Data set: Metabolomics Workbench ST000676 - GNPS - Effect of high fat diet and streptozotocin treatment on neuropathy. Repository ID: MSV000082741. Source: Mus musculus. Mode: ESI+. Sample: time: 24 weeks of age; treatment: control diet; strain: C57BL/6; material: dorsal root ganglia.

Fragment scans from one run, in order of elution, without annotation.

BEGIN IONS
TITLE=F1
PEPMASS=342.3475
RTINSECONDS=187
59.0632 177
284.2993 31
301.0436 22
301.1409 999
324.3316 26
324.3656 43
325.3121 66
END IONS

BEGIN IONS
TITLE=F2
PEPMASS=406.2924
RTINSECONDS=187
59.0594 41
125.0629 89
198.2212 282
215.0196 117
223.0617 40
248.1632 126
256.3001 171
266.1805 479
283.2684 667
346.0418 99
348.2877 100
388.3414 999
389.3195 207
389.3345 237
END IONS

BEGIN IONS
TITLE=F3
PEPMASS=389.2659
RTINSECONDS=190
55.0568 42
57.0763 92
58.0703 39
59.0677 43
91.0558 144
111.0461 44
129.0514 111
149.0262 174
167.0333 36
201.1624 53
279.1607 164
296.3220 113
297.3178 24
297.3376 191
315.2155 108
315.2342 97
328.1843 34
329.2435 999
354.3062 97
371.3026 36
372.2260 117
372.3102 261
END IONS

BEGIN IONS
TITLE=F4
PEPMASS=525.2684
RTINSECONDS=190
180.9752 46
213.0000 53
256.3050 97
367.2819 47
367.3005 22
391.2141 194
405.2276 188
451.1422 24
465.2534 999
508.2969 34
525.2706 452
END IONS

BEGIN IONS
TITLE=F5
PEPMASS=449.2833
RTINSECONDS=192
59.0622 238
104.9902 59
307.2545 30
315.2294 64
367.2825 999
389.2628 271
408.2939 35
432.3555 40
449.2860 436
END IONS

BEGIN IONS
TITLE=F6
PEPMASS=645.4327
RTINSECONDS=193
283.3159 29
301.0699 43
301.1406 999
367.2837 131
525.2919 22
585.3980 23
645.4340 288
END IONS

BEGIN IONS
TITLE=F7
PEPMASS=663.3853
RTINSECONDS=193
301.1429 422
319.2549 59
367.2700 32
384.3343 32
385.2368 999
439.1993 86
439.3509 35
495.2601 164
551.3215 114
551.3367 189
603.2149 20
607.3929 152
663.3854 414
END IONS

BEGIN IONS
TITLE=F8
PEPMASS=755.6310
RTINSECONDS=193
59.0626 60
222.1713 7
250.1772 10
329.2438 100
367.2874 24
370.3730 7
370.3994 7
393.3043 10
411.2460 200
411.2787 18
470.2383 11
471.2673 13
564.2874 12
695.4088 13
695.5148 98
697.4872 6
722.4202 7
737.4177 13
738.5469 27
738.5756 7
753.2121 14
755.6357 999
END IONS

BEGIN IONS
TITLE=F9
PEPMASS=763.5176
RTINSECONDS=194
309.2108 144
327.2128 6
365.2280 5
383.2502 81
401.2549 76
419.2247 60
419.2993 8
475.2942 10
578.5200 6
616.4268 14
635.4944 121
653.4993 159
690.4416 6
690.4704 22
703.4771 9
727.5411 246
761.0800 10
763.5157 999
END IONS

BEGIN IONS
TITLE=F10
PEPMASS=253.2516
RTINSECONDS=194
57.0695 141
57.0775 70
67.0576 686
71.0933 235
81.0774 84
83.0870 679
95.0804 182
95.0891 136
97.1045 367
127.0832 315
137.1314 327
152.1047 459
211.1146 541
218.1432 413
225.1371 279
235.1142 999
236.1412 858
236.1637 930
236.1747 644
END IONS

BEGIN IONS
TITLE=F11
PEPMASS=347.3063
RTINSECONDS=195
59.0617 26
59.0705 52
69.0473 57
109.0993 237
174.1258 90
185.1587 123
188.1093 62
205.2086 65
209.0478 66
252.9846 72
253.2474 72
255.2653 163
284.2707 76
306.2682 357
306.2862 298
327.2942 246
329.2939 999
329.3122 447
330.0105 165
330.2631 124
END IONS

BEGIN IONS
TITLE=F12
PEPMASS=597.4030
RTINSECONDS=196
203.1454 27
219.1750 999
496.1831 25
580.3795 101
597.4078 865
END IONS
